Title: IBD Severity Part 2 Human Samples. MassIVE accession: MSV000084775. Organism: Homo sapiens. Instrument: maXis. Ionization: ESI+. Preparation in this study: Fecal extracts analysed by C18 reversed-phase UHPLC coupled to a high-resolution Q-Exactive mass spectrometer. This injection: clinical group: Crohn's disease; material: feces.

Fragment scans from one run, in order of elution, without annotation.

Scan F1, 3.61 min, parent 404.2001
+++ [over 50%]: 404.199 | + [up to 15%]: 166.090 207.069 238.118 260.130 272.087 311.094 324.127 345.191 401.691 402.098 402.155 402.197 402.257

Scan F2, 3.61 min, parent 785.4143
+++ [over 50%]: 785.413 | + [up to 15%]: 120.077 155.071 180.101 438.154 459.098 460.145 482.195 557.133 600.221 624.662 782.193 782.305 783.341

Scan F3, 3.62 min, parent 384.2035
+++ [over 50%]: 384.203 | + [up to 15%]: 89.060 133.084 166.085 177.115 243.085 270.075 349.114 360.190 381.200 381.697 382.113 382.189 382.685

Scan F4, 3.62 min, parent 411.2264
+++ [over 50%]: 411.227 | ++ [15 to 50%]: 258.089 | + [up to 15%]: 120.078 225.057 226.061 227.066 240.079 241.084 243.065 259.098 288.102 289.118 297.101 330.155

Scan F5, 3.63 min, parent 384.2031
+++ [over 50%]: 384.203 | + [up to 15%]: 89.058 120.078 133.085 232.072 253.092 260.125 364.113 381.196 381.699 382.125 382.167 382.199 382.694

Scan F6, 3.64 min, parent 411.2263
+++ [over 50%]: 411.227 | ++ [15 to 50%]: 258.087 | + [up to 15%]: 120.079 130.064 153.138 227.070 240.073 241.089 243.059 257.080 266.167 267.104 271.093 287.094

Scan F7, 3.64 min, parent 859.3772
+++ [over 50%]: 859.377 | ++ [15 to 50%]: 155.069 | + [up to 15%]: 97.030 127.040 141.052 181.094 191.092 212.098 342.115 391.133 621.639 674.204 741.599 857.357

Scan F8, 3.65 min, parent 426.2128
+++ [over 50%]: 426.213 | + [up to 15%]: 89.057 133.084 166.084 180.102 246.148 287.149 378.140 401.191 409.207 423.204 423.708 424.175 424.712

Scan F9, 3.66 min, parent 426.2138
+++ [over 50%]: 426.214 | + [up to 15%]: 89.061 144.075 159.091 180.101 181.104 182.081 260.109 401.688 409.212 410.212 423.203 423.708 424.135

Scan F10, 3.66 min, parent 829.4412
+++ [over 50%]: 829.441 | + [up to 15%]: 155.069 199.091 203.086 205.130 221.099 283.058 402.200 547.254 582.315 643.997 826.352 827.328 827.850

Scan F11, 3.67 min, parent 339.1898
+++ [over 50%]: 136.074 164.070 | + [up to 15%]: 83.086 93.067 126.086 137.078 148.075 156.100 165.072 182.080 183.086 212.066 249.060 295.101

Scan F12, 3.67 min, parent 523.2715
+++ [over 50%]: 523.271 | + [up to 15%]: 86.095 89.060 345.181 398.119 502.199 504.215 508.196 520.220 520.263 520.758 521.163 521.204 521.249

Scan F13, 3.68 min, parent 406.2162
+++ [over 50%]: 406.216 | + [up to 15%]: 89.058 133.084 180.103 269.082 314.101 387.141 388.190 403.175 403.207 403.709 404.146 404.202 404.703

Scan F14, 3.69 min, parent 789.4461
+++ [over 50%]: 789.445 | + [up to 15%]: 141.052 155.070 180.100 191.093 205.104 217.106 305.181 354.105 448.173 785.409 786.350 786.424 787.425

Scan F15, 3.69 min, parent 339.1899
+++ [over 50%]: 136.075 164.070 | ++ [15 to 50%]: 182.079 | + [up to 15%]: 83.084 103.054 108.044 122.061 124.070 137.076 165.071 224.186 231.077 279.081 303.094

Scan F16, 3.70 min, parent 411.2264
+++ [over 50%]: 165.077 | ++ [15 to 50%]: 164.069 | + [up to 15%]: 137.060 166.081 246.148 411.227

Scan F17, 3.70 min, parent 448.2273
+++ [over 50%]: 448.228 | + [up to 15%]: 89.058 99.042 111.042 133.084 177.112 302.156 331.173 343.129 361.147 445.221 445.722 446.220 446.721

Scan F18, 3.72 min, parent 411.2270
+++ [over 50%]: 165.077 | ++ [15 to 50%]: 164.069 | + [up to 15%]: 137.058 166.082 246.148 411.227

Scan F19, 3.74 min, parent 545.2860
+++ [over 50%]: 545.285 | ++ [15 to 50%]: 133.083 404.221 542.302 | + [up to 15%]: 114.125 177.111 180.103 188.067 527.282 529.164 542.208 542.271 543.203 543.245

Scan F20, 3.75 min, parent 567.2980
+++ [over 50%]: 567.299 | + [up to 15%]: 89.058 133.084 180.100 481.252 561.241 564.161 564.231 564.294 564.791 565.174 565.212 565.294 565.341

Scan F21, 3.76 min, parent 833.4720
+++ [over 50%]: 833.475 | ++ [15 to 50%]: 305.187 | + [up to 15%]: 143.069 155.069 159.064 189.052 199.094 417.180 489.161 517.151 829.365 829.422 830.429 831.339

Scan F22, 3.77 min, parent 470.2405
+++ [over 50%]: 470.240 | + [up to 15%]: 89.058 110.071 120.082 126.089 156.075 180.105 347.169 410.158 463.252 467.232 467.733 468.240 468.312

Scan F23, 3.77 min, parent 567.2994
+++ [over 50%]: 567.299 | + [up to 15%]: 87.041 89.058 133.085 177.110 180.099 221.137 305.188 564.222 564.292 564.789 565.179 565.255 565.298

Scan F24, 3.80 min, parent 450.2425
+++ [over 50%]: 450.243 | + [up to 15%]: 133.085 144.073 159.091 166.089 180.102 285.081 361.144 363.102 447.232 447.734 448.159 448.226 448.726

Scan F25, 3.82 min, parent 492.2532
+++ [over 50%]: 492.254 | + [up to 15%]: 89.058 168.099 180.102 314.154 315.088 412.324 471.129 489.155 489.244 489.747 490.150 490.179 490.229

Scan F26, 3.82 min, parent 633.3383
+++ [over 50%]: 633.340 | ++ [15 to 50%]: 630.331 | + [up to 15%]: 89.059 148.077 177.108 180.099 291.205 343.171 344.174 630.230 630.832 631.221 631.261 631.328

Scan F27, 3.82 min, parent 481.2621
+++ [over 50%]: 69.032 89.058 180.103 437.239 466.299 478.218 481.257 | ++ [15 to 50%]: 86.096 108.079 136.076 177.110 188.069 393.209 479.187

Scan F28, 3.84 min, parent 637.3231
+++ [over 50%]: 344.172 637.323 | ++ [15 to 50%]: 343.164 345.175 469.256 512.238 | + [up to 15%]: 346.174 468.248 470.261 513.242 633.839 634.345

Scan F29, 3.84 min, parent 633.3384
+++ [over 50%]: 633.337 | ++ [15 to 50%]: 344.173 469.257 630.330 | + [up to 15%]: 133.084 177.111 343.166 345.174 468.248 470.262 512.236 513.243 630.834 631.336

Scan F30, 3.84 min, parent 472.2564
+++ [over 50%]: 472.256 | ++ [15 to 50%]: 470.243 | + [up to 15%]: 86.094 134.091 166.086 180.101 184.050 213.089 291.204 345.178 469.250 469.757 470.179 470.744
